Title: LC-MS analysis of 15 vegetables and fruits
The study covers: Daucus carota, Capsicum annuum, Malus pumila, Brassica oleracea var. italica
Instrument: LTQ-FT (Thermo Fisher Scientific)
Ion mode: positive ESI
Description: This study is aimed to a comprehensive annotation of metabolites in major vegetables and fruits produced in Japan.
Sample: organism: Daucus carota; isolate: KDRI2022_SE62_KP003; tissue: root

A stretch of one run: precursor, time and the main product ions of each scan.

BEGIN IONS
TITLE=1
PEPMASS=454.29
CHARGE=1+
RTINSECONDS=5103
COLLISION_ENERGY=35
163.45 17
184.11 16
198.10 18
211.14 13
233.30 23
262.07 40
267.33 18
268.15 16
271.81 13
281.09 18
305.39 27
313.26 836
318.50 20
346.12 22
352.15 17
381.26 22
387.33 22
389.87 33
393.49 45
394.20 50
399.28 17
408.08 91
413.88 26
418.03 23
418.69 13
426.12 25
436.17 999
444.90 33
END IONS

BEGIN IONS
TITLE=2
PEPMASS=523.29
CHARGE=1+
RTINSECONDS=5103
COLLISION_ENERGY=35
183.91 50
185.15 37
186.03 18
337.40 215
338.31 999
351.32 29
418.22 10
425.22 16
435.05 13
463.43 22
466.27 11
504.34 172
505.21 253
END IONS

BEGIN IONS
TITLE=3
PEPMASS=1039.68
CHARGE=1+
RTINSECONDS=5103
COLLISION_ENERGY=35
433.66 13
502.40 408
520.33 999
520.94 22
534.38 86
623.32 80
926.18 20
980.42 43
1003.39 19
1021.55 47
END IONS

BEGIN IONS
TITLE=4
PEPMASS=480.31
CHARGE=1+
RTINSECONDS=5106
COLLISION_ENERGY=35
339.36 999
462.24 56
END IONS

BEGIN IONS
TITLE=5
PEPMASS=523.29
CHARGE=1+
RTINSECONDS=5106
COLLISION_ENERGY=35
184.34 51
185.15 21
186.05 12
246.45 15
264.27 12
307.35 26
337.34 189
338.32 999
351.25 38
361.11 13
365.19 14
407.27 20
440.90 17
463.13 23
465.27 71
491.36 16
495.30 13
502.48 13
503.50 12
504.76 88
505.44 155
506.17 12
519.40 13
END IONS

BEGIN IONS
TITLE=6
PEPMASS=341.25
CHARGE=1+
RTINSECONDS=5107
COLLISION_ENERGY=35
109.04 13
121.03 11
122.86 19
151.06 13
247.16 33
249.22 12
255.07 12
269.17 10
273.13 10
301.21 21
307.21 74
325.18 999
326.05 36
END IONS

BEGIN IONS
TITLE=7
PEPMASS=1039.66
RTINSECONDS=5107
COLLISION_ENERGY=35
399.24 37
443.13 22
502.45 480
519.73 41
520.41 999
534.33 120
621.31 33
623.31 116
685.48 35
703.25 22
755.15 39
757.39 17
819.31 13
967.07 17
END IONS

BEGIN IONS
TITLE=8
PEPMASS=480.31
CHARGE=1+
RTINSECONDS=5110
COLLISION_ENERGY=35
308.38 14
339.28 999
339.89 21
417.07 11
435.31 12
445.06 11
462.23 89
END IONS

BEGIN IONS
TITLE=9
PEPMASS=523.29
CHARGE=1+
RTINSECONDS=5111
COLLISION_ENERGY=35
183.88 22
185.04 22
185.95 19
227.13 10
301.23 22
329.16 10
337.34 266
338.28 999
407.32 18
425.51 11
449.21 12
461.27 14
463.33 28
464.39 10
465.48 12
487.64 22
489.40 16
503.43 35
504.50 122
505.36 282
514.00 18
END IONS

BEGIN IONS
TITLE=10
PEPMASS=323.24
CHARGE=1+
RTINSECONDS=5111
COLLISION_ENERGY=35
212.03 25
268.16 999
306.26 10
END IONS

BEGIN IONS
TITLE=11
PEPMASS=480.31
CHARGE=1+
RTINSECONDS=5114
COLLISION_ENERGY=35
339.31 999
422.38 14
462.24 104
463.36 21
END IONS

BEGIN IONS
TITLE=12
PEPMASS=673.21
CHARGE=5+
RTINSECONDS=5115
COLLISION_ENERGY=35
198.74 64
267.01 54
318.03 64
345.41 79
392.42 113
393.12 56
409.45 80
411.42 68
413.19 92
429.31 90
459.57 76
468.11 54
502.24 70
517.99 75
522.55 119
541.55 181
555.59 160
576.29 54
601.31 127
606.99 88
613.15 133
623.01 129
632.27 84
637.44 93
639.48 68
641.39 124
655.35 999
679.24 70
END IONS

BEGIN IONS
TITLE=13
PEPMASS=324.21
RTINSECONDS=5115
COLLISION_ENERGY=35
212.11 36
268.12 999
305.23 12
306.26 18
END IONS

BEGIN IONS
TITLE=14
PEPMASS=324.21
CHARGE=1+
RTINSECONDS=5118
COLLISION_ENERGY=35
212.03 41
268.13 999
306.24 15
END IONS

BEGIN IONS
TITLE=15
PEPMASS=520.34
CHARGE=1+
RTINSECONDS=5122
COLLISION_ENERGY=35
184.04 392
502.36 999
END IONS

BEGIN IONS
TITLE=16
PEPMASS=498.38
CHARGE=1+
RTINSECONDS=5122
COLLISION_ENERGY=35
236.12 119
480.39 999
END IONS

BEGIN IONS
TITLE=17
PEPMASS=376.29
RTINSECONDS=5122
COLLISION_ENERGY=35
135.01 268
164.99 81
166.02 139
176.98 148
190.19 142
195.06 87
209.20 128
224.75 79
274.41 155
276.91 96
280.47 141
286.07 96
302.26 99
303.34 122
304.85 136
313.08 307
320.21 218
327.10 380
328.56 138
330.51 349
332.73 280
340.27 552
341.20 527
345.10 105
346.25 157
347.15 181
358.21 812
359.18 999
END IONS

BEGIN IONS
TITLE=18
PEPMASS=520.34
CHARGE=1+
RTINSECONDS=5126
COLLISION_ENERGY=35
184.03 405
502.34 999
END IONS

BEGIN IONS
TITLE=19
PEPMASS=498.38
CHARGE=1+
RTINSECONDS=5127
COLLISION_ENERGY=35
236.09 101
480.42 999
END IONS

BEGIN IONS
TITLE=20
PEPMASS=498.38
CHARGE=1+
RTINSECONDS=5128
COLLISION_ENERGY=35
236.05 64
237.11 37
480.41 144
481.38 999
END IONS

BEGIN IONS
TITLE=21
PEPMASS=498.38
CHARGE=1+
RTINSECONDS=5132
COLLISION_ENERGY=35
236.13 109
480.39 999
END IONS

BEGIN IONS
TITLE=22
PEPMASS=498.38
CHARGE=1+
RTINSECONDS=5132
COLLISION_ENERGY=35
236.07 74
237.21 48
480.53 257
481.40 999
END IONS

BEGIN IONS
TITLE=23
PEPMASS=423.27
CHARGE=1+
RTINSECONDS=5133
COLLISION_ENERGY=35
148.97 26
187.10 30
199.21 27
241.17 53
243.27 59
249.10 27
259.10 79
261.27 54
273.20 29
275.37 33
277.19 61
279.34 31
289.36 59
291.26 32
301.26 32
303.20 51
307.21 32
321.26 39
325.17 42
341.33 32
345.24 61
351.25 94
357.27 33
363.07 38
369.20 245
377.20 29
387.29 445
405.19 999
END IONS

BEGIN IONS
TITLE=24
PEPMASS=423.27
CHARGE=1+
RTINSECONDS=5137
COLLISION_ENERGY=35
227.24 27
241.13 54
243.18 42
259.22 61
261.25 55
273.20 25
277.17 37
279.18 31
289.40 29
291.19 29
301.27 23
303.37 71
305.24 33
307.18 51
309.20 32
315.31 32
319.25 33
323.31 38
324.97 33
333.35 25
341.28 42
345.21 67
351.27 115
357.25 37
359.36 50
369.26 217
387.25 449
405.23 999
END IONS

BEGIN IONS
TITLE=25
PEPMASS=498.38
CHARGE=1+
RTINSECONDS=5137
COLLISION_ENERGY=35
236.11 100
237.24 34
480.41 336
481.36 999
END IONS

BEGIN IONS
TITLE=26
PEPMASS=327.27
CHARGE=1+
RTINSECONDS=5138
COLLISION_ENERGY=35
94.97 14
96.94 19
108.99 13
110.94 27
123.04 13
129.01 33
129.99 14
137.06 16
140.95 15
143.99 21
155.96 14
169.13 13
184.22 19
197.18 16
199.39 16
212.15 16
212.99 21
214.07 39
228.22 14
249.20 25
250.25 66
282.20 71
286.99 16
292.41 38
297.20 14
300.22 26
310.15 999
310.98 29
END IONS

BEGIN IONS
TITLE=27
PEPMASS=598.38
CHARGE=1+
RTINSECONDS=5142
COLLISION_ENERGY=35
217.00 54
261.06 44
262.10 79
306.96 46
313.49 55
329.07 42
346.25 49
383.38 167
401.10 999
411.15 53
418.85 88
436.22 80
448.38 48
451.53 57
467.69 45
469.45 55
502.92 48
532.32 68
535.21 193
537.78 61
540.64 64
552.70 106
562.66 247
563.57 42
570.35 51
579.40 73
580.35 313
581.19 52
END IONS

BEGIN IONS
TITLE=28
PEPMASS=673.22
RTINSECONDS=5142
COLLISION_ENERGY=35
377.43 144
385.45 160
389.41 158
397.27 212
409.37 205
410.22 137
416.29 150
427.54 356
443.24 235
456.19 150
471.20 272
472.16 400
492.92 143
493.56 162
497.31 193
507.11 401
525.22 196
543.32 202
559.48 163
560.38 193
577.07 191
587.77 331
619.43 372
641.24 162
654.29 581
655.21 999
656.15 142
673.25 314
END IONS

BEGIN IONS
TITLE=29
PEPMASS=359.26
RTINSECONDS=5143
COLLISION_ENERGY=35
132.68 29
134.92 11
150.93 15
165.29 16
177.21 11
192.87 20
223.31 19
233.05 12
239.46 24
247.11 56
251.25 113
255.20 32
261.25 13
263.09 14
265.28 97
269.15 14
285.18 38
298.18 11
313.18 20
315.17 53
316.01 17
323.28 48
337.04 14
341.22 999
343.15 19
349.62 15
END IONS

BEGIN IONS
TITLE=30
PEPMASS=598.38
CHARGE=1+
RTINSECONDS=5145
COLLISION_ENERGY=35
184.09 67
197.14 72
212.10 67
262.11 223
266.90 75
269.23 54
310.25 66
359.02 82
383.51 159
401.10 999
418.43 80
419.35 55
469.24 60
494.20 50
498.47 74
512.36 117
517.08 57
529.19 56
535.28 65
538.53 98
545.29 68
549.40 64
562.61 55
566.71 52
579.53 50
580.41 224
581.16 320
581.97 108
END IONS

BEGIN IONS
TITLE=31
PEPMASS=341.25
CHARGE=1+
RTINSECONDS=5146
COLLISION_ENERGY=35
108.91 21
122.93 20
125.06 10
134.97 12
144.93 11
159.08 11
175.00 16
184.93 15
189.04 13
247.24 26
249.17 14
279.15 15
301.09 15
307.30 77
325.19 999
END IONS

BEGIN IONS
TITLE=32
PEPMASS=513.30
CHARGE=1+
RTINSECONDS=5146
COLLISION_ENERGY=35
187.16 93
189.11 152
215.00 222
232.83 119
245.30 370
263.28 494
287.20 200
305.26 480
313.42 100
319.31 112
337.20 999
339.30 208
341.06 147
343.68 105
357.32 173
367.38 119
375.36 136
379.26 461
385.25 163
421.33 148
431.22 279
433.20 211
441.16 107
449.21 150
454.92 101
459.25 600
477.28 555
495.34 839
END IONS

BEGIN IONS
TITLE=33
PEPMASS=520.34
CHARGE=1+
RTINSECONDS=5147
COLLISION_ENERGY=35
183.96 405
502.35 999
END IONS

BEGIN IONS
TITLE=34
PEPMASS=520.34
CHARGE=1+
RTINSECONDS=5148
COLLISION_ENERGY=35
183.97 364
185.06 112
433.40 14
447.21 14
463.51 13
502.74 125
503.38 999
END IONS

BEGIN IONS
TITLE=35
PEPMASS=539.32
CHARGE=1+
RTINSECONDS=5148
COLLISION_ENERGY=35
185.12 145
203.03 909
209.03 140
217.24 59
221.75 189
259.15 999
291.15 119
305.33 68
339.10 66
353.23 66
365.27 155
367.40 87
377.33 495
391.37 140
407.39 69
409.20 140
445.43 109
457.18 93
475.09 179
479.54 119
480.63 109
485.45 62
490.98 88
493.39 132
503.16 350
519.50 88
520.44 155
521.37 944
END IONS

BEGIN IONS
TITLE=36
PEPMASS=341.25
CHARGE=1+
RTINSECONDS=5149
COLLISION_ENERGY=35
109.04 32
110.96 14
123.03 15
134.96 24
137.03 12
160.98 16
169.02 11
185.06 14
217.05 15
247.25 28
261.06 11
269.18 11
273.17 11
301.27 19
307.22 68
311.43 12
315.20 10
323.21 12
325.22 999
END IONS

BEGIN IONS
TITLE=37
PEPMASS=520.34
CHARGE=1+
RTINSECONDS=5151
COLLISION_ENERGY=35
183.96 415
502.37 999
END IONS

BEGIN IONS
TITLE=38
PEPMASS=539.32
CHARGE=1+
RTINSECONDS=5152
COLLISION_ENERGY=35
184.90 252
203.01 999
235.25 56
253.17 102
259.13 611
260.05 87
281.36 78
283.19 47
317.43 53
377.33 471
378.12 69
381.40 50
397.11 124
413.25 91
432.33 55
439.37 48
465.25 53
476.88 85
479.12 251
481.41 63
493.20 199
494.27 50
497.60 86
503.26 63
507.32 86
510.45 50
521.37 480
531.06 144
END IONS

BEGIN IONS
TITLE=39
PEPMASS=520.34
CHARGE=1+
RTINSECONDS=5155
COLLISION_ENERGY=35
183.98 391
502.34 999
END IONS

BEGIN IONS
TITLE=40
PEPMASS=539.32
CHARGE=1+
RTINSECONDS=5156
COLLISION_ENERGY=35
184.93 199
203.01 754
233.26 37
259.05 999
267.16 53
282.34 112
302.45 43
307.20 39
308.38 41
313.23 56
323.09 64
337.45 36
341.10 109
359.43 44
363.19 63
377.36 646
378.33 146
393.96 40
409.43 105
449.45 70
463.25 46
465.24 37
481.51 47
500.94 62
508.29 49
521.23 470
522.36 59
530.81 76
END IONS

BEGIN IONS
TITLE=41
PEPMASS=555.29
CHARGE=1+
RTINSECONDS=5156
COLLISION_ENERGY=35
213.25 145
237.16 209
293.38 99
298.27 129
339.09 74
367.47 148
378.35 81
383.27 136
391.45 100
425.07 209
447.22 94
450.91 74
453.29 93
460.28 197
467.37 247
477.22 115
479.99 140
495.36 115
497.13 97
499.15 83
500.69 92
508.96 128
510.41 74
518.88 126
520.28 88
523.27 78
536.62 999
537.48 390
END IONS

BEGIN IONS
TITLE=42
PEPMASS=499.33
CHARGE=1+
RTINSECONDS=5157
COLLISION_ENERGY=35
185.16 30
236.12 99
237.22 42
243.20 35
245.12 105
263.22 75
305.44 29
317.41 69
325.20 45
329.23 48
333.28 30
335.33 67
337.35 876
343.56 37
347.25 34
353.30 103
361.42 30
365.39 53
371.15 131
379.31 29
389.33 87
407.19 65
427.41 66
433.35 37
445.34 230
463.40 146
480.42 731
481.42 999
END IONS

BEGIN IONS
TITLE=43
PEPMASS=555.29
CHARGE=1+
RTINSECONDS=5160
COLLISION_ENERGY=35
207.06 128
293.24 176
327.04 275
333.99 125
339.31 141
349.31 250
367.12 270
376.44 154
382.10 364
382.76 159
412.24 111
439.12 222
450.53 292
451.22 163
452.97 138
464.62 130
467.23 304
495.31 273
497.47 220
505.07 289
508.50 150
509.46 178
511.51 115
519.23 483
522.65 267
536.54 503
537.26 999
538.19 139
END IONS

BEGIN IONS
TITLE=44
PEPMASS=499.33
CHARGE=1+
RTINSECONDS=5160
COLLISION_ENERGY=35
236.05 136
243.10 37
245.20 107
261.40 47
263.31 155
269.30 54
293.23 44
305.30 52
311.27 46
317.19 74
335.28 50
337.25 970
347.30 42
353.34 168
359.45 38
365.44 49
367.35 47
371.21 207
379.34 72
389.24 54
391.26 52
407.23 60
421.30 60
427.37 64
445.32 318
463.34 341
480.41 673
481.34 999
END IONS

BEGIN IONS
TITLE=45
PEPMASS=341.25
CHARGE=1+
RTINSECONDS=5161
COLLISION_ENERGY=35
106.94 19
108.96 22
121.01 43
134.98 59
142.95 14
146.93 12
148.99 30
156.93 16
159.00 13
160.97 12
169.07 14
173.00 25
183.09 12
187.06 29
205.07 10
231.11 48
245.21 24
247.27 70
295.25 11
299.24 23
305.23 39
313.24 12
323.23 999
341.22 21
END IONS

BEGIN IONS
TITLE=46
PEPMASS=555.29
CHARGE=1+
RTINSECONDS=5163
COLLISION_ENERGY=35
173.93 79
181.86 138
247.09 78
293.20 135
313.98 95
328.70 69
341.03 78
351.28 84
365.41 185
367.21 157
372.18 127
383.39 127
419.48 66
420.09 72
423.25 74
436.41 92
465.98 117
469.39 120
475.29 68
485.96 84
495.43 147
496.95 191
508.97 119
519.41 304
523.25 74
526.09 103
536.24 428
537.43 999
END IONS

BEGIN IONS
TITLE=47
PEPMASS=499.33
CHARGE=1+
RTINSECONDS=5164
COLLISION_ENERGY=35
182.99 37
243.31 68
245.24 137
261.23 42
263.25 196
293.27 38
305.28 84
315.27 51
317.30 78
321.23 43
329.29 109
335.20 128
337.32 999
343.22 45
347.38 54
353.34 177
365.27 64
371.30 178
379.35 77
389.32 86
407.35 88
417.22 45
421.18 36
427.23 75
445.39 280
463.27 210
480.40 354
481.34 679
END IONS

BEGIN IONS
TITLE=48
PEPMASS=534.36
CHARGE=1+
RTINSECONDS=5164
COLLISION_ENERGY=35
239.01 167
249.37 260
278.09 201
284.54 169
287.17 184
309.19 444
321.14 168
327.19 164
335.09 166
345.09 158
355.67 864
373.21 249
377.33 239
383.04 333
405.08 244
413.64 200
437.12 176
445.29 341
455.47 230
461.41 297
471.90 221
475.37 249
477.32 372
489.41 236
499.76 174
500.69 791
517.22 999
517.90 319
END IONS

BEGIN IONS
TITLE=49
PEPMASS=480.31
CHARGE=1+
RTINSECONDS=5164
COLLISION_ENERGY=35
278.45 12
303.90 14
308.44 21
339.40 780
406.42 11
417.33 15
419.12 39
436.54 21
437.42 11
453.35 10
462.21 999
END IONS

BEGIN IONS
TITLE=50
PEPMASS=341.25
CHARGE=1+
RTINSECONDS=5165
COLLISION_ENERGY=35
106.91 18
109.05 22
120.99 49
132.96 22
135.04 65
137.03 12
142.98 13
147.00 13
148.98 28
157.00 15
158.96 15
160.98 12
163.14 14
165.13 15
169.08 17
173.05 29
182.93 13
187.12 12
205.01 14
217.10 13
231.14 52
245.21 32
247.24 91
259.07 14
299.09 32
305.15 29
323.23 999
341.12 14
END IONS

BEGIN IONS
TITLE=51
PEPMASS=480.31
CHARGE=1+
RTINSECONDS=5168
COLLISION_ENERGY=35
216.06 11
265.37 19
308.41 16
339.26 722
419.16 74
437.15 10
462.13 999
END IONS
